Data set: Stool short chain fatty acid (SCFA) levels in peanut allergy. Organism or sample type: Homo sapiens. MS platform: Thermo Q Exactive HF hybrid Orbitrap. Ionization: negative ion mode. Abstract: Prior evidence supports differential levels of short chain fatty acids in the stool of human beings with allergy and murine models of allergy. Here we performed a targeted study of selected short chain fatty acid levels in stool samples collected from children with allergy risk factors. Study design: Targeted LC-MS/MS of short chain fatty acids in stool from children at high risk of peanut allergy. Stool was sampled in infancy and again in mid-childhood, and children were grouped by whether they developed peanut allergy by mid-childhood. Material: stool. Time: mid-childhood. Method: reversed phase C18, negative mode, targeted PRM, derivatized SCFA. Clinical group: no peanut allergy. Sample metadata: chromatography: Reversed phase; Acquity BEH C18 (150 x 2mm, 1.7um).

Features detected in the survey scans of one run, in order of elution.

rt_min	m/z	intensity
8.15	152.882	8.7e3
8.15	190.887	7.2e3
8.15	288.936	1.8e4
8.15	250.964	1.6e4
8.15	295.079	1.4e4
8.15	429.859	1.3e4
8.15	228.125	1.0e4
8.16	292.870	1.6e4
8.16	196.943	1.2e4
8.16	286.969	1.0e4
8.16	305.033	2.1e4
8.16	329.027	2.1e4
8.16	264.062	1.5e4
8.16	294.984	1.3e4
8.16	307.031	2.3e4
8.16	224.212	2.1e4
8.16	224.695	1.4e4
8.16	357.185	1.4e4
8.16	181.015	1.3e4
8.16	325.032	1.3e4
8.16	190.904	1.3e4
8.17	325.993	1.7e4
8.17	355.065	1.5e4
8.17	215.092	1.4e4
8.17	199.058	1.3e4
8.17	168.919	9.4e3
8.17	218.981	1.8e4
8.17	427.858	1.8e4
8.17	340.103	1.8e4
8.17	395.019	1.7e4
8.17	339.087	1.7e4
8.17	294.884	1.6e4
8.17	157.049	1.5e4
8.17	341.154	1.3e4
8.17	259.118	1.2e4
8.17	242.874	1.1e4
8.17	396.881	8.6e3
8.18	361.997	2.2e4
8.18	325.003	1.7e4
8.18	318.999	1.3e4
8.18	400.909	9.8e3
8.18	361.082	2.4e4
8.18	301.123	2.2e4
8.18	322.904	2.1e4
8.18	401.027	1.9e4
8.18	362.902	1.7e4
8.18	263.156	1.5e4
8.18	324.087	1.4e4
8.18	183.026	1.2e4
8.18	368.034	1.1e4
8.18	342.947	1.1e4
8.18	390.901	1.0e4
8.19	323.005	2.0e4
8.19	182.100	1.9e4
8.19	463.895	1.7e4
8.19	160.841	8.6e3
8.19	165.054	1.8e4
8.19	165.018	1.8e4
8.19	250.144	1.6e4
8.19	337.888	9.0e3
8.20	320.065	1.4e4
8.20	210.936	1.4e4
8.20	336.081	1.3e4
8.20	218.934	1.0e4
8.20	385.938	8.3e3
8.21	179.902	9.9e3
8.21	243.123	1.5e4
8.21	358.860	1.3e4
8.21	443.256	1.2e4
8.21	249.934	9.1e3
8.22	283.100	1.7e4
8.22	180.929	1.0e4
8.22	162.892	9.9e3
8.22	181.937	9.2e3
8.22	235.861	8.4e3
8.22	187.060	6.2e3
8.22	464.878	6.0e3
8.22	215.009	2.3e4
8.22	366.086	1.4e4
8.22	393.105	1.3e4
8.22	229.144	1.2e4
8.22	250.964	1.2e4
8.22	178.814	1.1e4
8.22	320.903	1.1e4
8.22	199.939	1.0e4
8.22	159.981	8.7e3
8.22	201.076	8.7e3
8.22	187.941	8.2e3
8.22	373.904	8.1e3
8.22	236.978	7.8e3
8.22	164.045	6.1e3
8.22	200.997	6.0e3
8.23	301.918	1.6e4
8.23	318.978	1.3e4
8.23	162.018	1.2e4
8.23	402.898	1.0e4
8.23	494.119	8.3e3
8.23	231.087	7.6e3
8.23	412.179	8.1e3
8.23	459.884	6.3e3
8.24	320.976	1.0e4
8.24	319.888	7.6e3
8.24	150.946	1.2e4
8.24	190.904	1.0e4
8.24	151.039	7.5e3
8.24	212.019	7.2e3
8.24	176.816	6.4e3
8.24	189.870	5.9e3
8.25	299.132	1.5e4
8.25	327.973	8.5e3
8.25	244.897	7.4e3
8.25	411.893	6.6e3
8.25	295.881	6.2e3
8.25	322.159	2.1e4
8.25	237.897	6.9e3
8.25	168.948	6.7e3
8.25	259.909	6.5e3
8.25	312.884	6.3e3
8.26	445.111	1.1e4
8.26	244.985	7.4e3
8.26	154.989	6.5e3
8.26	316.905	1.1e4
8.26	265.147	6.8e3
8.27	257.065	1.6e4
8.27	317.892	1.4e4
8.27	430.860	1.0e4
8.27	365.888	9.5e3
8.27	244.887	9.0e3
8.27	186.938	6.6e3
8.27	265.889	1.8e4
8.27	360.857	8.4e3
8.27	180.930	7.8e3
8.27	207.918	7.3e3
8.28	265.030	9.3e3
8.28	174.001	7.6e3
8.28	221.902	1.1e4
8.28	390.874	8.5e3
8.28	187.060	6.4e3
8.28	385.027	6.1e3
8.29	391.044	9.6e3
8.29	335.093	6.7e3
8.29	248.909	1.4e4
8.29	299.026	1.0e4
8.29	280.093	6.8e3
8.29	245.102	6.8e3
8.30	183.026	6.6e3
8.30	234.157	6.0e3
8.30	188.932	6.0e3
8.30	233.946	7.2e3
8.30	245.175	6.3e3
8.30	248.886	6.2e3
8.31	313.028	7.4e3
8.31	190.887	6.5e3
8.31	313.880	6.3e3
8.32	162.911	9.6e3
8.32	371.116	7.1e3
8.32	324.060	6.7e3
8.32	307.141	1.2e4
8.32	307.922	6.7e3
8.32	163.940	6.1e3
8.32	343.893	5.9e3
8.33	312.065	1.7e4
8.33	356.161	9.4e3
8.33	384.884	8.0e3
8.33	321.191	6.9e3
8.33	156.065	6.4e3
8.33	310.862	5.9e3
8.33	339.113	7.2e3
8.33	375.061	6.2e3
8.33	437.848	6.0e3
8.34	425.125	1.5e4
8.34	207.065	1.6e4
8.34	169.049	6.4e3
8.34	412.149	6.1e3
8.34	400.909	7.6e3
8.34	237.955	6.5e3
8.35	359.133	7.2e3
8.35	340.047	6.4e3
8.35	261.058	1.4e4
8.35	245.102	6.3e3
8.36	197.081	7.7e3
8.36	239.934	7.6e3
8.36	341.106	1.9e4
8.36	236.978	6.0e3
8.37	292.908	1.2e4
8.37	310.862	6.2e3
8.37	210.040	6.1e3
8.37	358.141	2.4e4
8.37	229.071	7.5e3
8.38	325.111	1.5e4
8.38	401.146	8.9e3
8.38	384.185	8.2e3
8.38	222.905	7.7e3
8.38	209.918	6.8e3
8.38	351.900	6.2e3
8.38	366.930	5.9e3
8.38	257.139	1.7e4
8.38	458.142	8.7e3
8.38	354.171	8.5e3
8.38	216.898	8.0e3
8.38	387.876	7.3e3
8.38	235.860	7.3e3
8.38	170.832	7.1e3
8.38	350.923	6.4e3
8.38	315.123	6.2e3
8.38	173.044	6.0e3
8.39	385.975	1.6e4
8.39	315.191	1.4e4
8.39	318.874	1.2e4
8.39	255.033	9.4e3
8.39	244.985	6.9e3
8.40	176.816	6.1e3
8.40	259.155	1.6e4
8.41	322.159	1.9e4
8.41	174.915	1.1e4
8.41	338.099	6.7e3
8.41	267.886	6.0e3
8.41	247.923	1.4e4
8.41	365.146	6.5e3
8.42	243.159	9.2e3
8.42	271.118	7.9e3
8.42	425.161	6.4e3
8.43	353.142	1.9e4
8.43	314.923	8.4e3
8.43	391.176	8.3e3
8.43	418.113	6.2e3
8.44	479.133	8.7e3
8.44	345.170	8.3e3
8.44	385.132	7.3e3
8.44	259.909	6.3e3
8.44	187.060	6.3e3
8.44	314.114	6.1e3
8.44	330.146	6.0e3
8.44	199.899	1.4e4
8.44	285.134	6.3e3
8.45	388.170	1.5e4
8.45	238.046	7.8e3
8.45	194.986	6.3e3
8.45	401.116	6.8e3
8.46	299.132	7.8e3
8.46	437.848	7.0e3
8.46	237.955	6.2e3
8.46	198.922	6.2e3
8.46	219.862	6.2e3
8.46	223.201	6.2e3
8.46	368.086	1.3e4
8.46	208.072	1.2e4
8.46	168.948	6.4e3
8.46	366.930	6.1e3
8.47	414.091	9.6e3
8.47	373.132	6.6e3
8.47	197.922	6.1e3
8.48	388.891	1.0e4
8.48	327.973	7.3e3
8.48	464.878	5.9e3
8.48	177.904	6.3e3
8.48	186.112	6.2e3
8.49	310.160	1.0e4
8.49	165.929	7.0e3
8.50	202.960	7.2e3
8.50	215.926	6.9e3
8.50	293.884	1.6e4
8.50	180.929	9.5e3
8.50	224.912	7.9e3
8.51	331.155	1.5e4
8.51	411.893	7.8e3
8.51	310.862	5.9e3
8.51	209.920	6.2e3
8.51	294.109	1.8e4
8.51	187.873	9.2e3
8.51	153.867	8.1e3
8.51	225.915	7.0e3
8.51	236.978	6.3e3
8.52	200.128	8.1e3
8.52	275.906	6.8e3
8.52	233.946	6.3e3
8.52	247.890	6.5e3
8.53	209.833	1.9e4
8.53	373.168	7.3e3
8.53	255.123	1.8e4
8.53	443.865	1.4e4
8.53	252.114	9.6e3
8.53	345.864	6.5e3
8.54	174.997	1.1e4
8.54	356.940	6.7e3
8.54	411.854	6.3e3
8.54	248.887	5.9e3
8.54	298.120	9.3e3
8.55	312.065	1.3e4
8.55	389.891	9.0e3
8.55	274.144	7.9e3
8.55	312.935	6.3e3
8.55	175.060	6.1e3
8.56	226.029	1.3e4
8.56	420.841	1.1e4
8.56	265.910	6.0e3
8.56	297.116	2.2e4
8.56	307.922	6.7e3
8.56	430.928	6.7e3
8.56	382.861	6.0e3
8.57	162.838	8.0e3
8.57	162.018	6.8e3
8.57	267.886	6.0e3
8.57	215.009	1.5e4
8.57	209.918	8.1e3
8.58	239.934	7.0e3
8.58	324.942	6.9e3
8.58	173.044	6.7e3
8.58	315.123	6.3e3
8.59	291.883	1.1e4
8.59	232.931	1.0e4
8.59	373.904	6.7e3
8.59	375.877	1.5e4
8.59	296.950	6.2e3
8.59	247.083	6.2e3
8.60	213.014	6.1e3
8.60	271.155	8.3e3
8.60	371.117	8.2e3
8.60	377.866	6.6e3
8.61	174.996	1.6e4
8.61	181.015	9.5e3
8.61	209.920	6.3e3
8.61	398.886	7.2e3
8.62	380.237	2.0e4
8.62	290.039	8.1e3
8.62	369.137	7.5e3
8.62	426.848	7.1e3
8.63	456.127	2.2e4
8.63	241.882	1.3e4
8.63	223.201	1.2e4
8.63	269.056	1.2e4
8.64	269.139	8.3e3
8.64	187.060	6.0e3
8.64	346.136	2.0e4
8.64	353.142	1.7e4
8.64	485.004	8.4e3
8.64	485.994	7.6e3
8.64	399.919	6.9e3
8.64	299.132	6.8e3
8.65	388.102	2.3e4
8.65	445.064	1.2e4
8.65	483.996	1.0e4
8.65	324.942	7.0e3
8.65	176.816	7.0e3
8.65	348.133	6.4e3
8.65	345.864	6.1e3
8.65	156.915	6.0e3
8.65	487.001	5.9e3
8.65	347.072	2.1e4
8.65	447.221	1.8e4
8.65	174.914	1.6e4
8.65	378.147	1.1e4
8.65	337.888	6.7e3
8.65	274.960	5.9e3
8.66	247.074	1.6e4
8.66	178.814	8.4e3
8.66	267.886	6.5e3
8.66	295.079	6.4e3
8.66	310.862	6.0e3
8.66	219.922	8.4e3
8.66	248.886	6.7e3
8.66	377.866	6.5e3
8.66	234.157	6.3e3
8.66	330.146	9.0e3
8.66	397.130	7.0e3
8.66	197.081	6.3e3
8.67	283.100	8.2e3
8.67	437.848	7.0e3
8.67	214.144	6.8e3
8.67	186.938	6.7e3
8.67	386.862	6.5e3
8.67	459.884	5.9e3
8.68	409.130	1.2e4
8.68	439.140	7.4e3
8.68	396.881	6.8e3
8.68	451.270	1.6e4
8.68	341.055	1.1e4
8.68	233.946	7.2e3
8.70	342.146	1.6e4
8.70	373.150	1.7e4
8.71	228.993	7.9e3
8.71	366.930	6.5e3
8.71	423.145	6.1e3
8.72	174.997	1.5e4
8.72	341.160	1.0e4
8.72	181.016	9.3e3
8.72	203.055	6.4e3
8.72	254.905	6.2e3
8.72	217.163	6.6e3
8.72	309.870	6.0e3
8.73	162.018	7.6e3
8.73	263.889	7.2e3
8.73	295.881	5.9e3
8.74	280.088	9.6e3
8.74	361.202	6.9e3
8.75	350.923	6.7e3
8.75	153.867	5.9e3
8.76	181.016	8.1e3
8.76	425.161	1.7e4
8.76	174.996	1.2e4
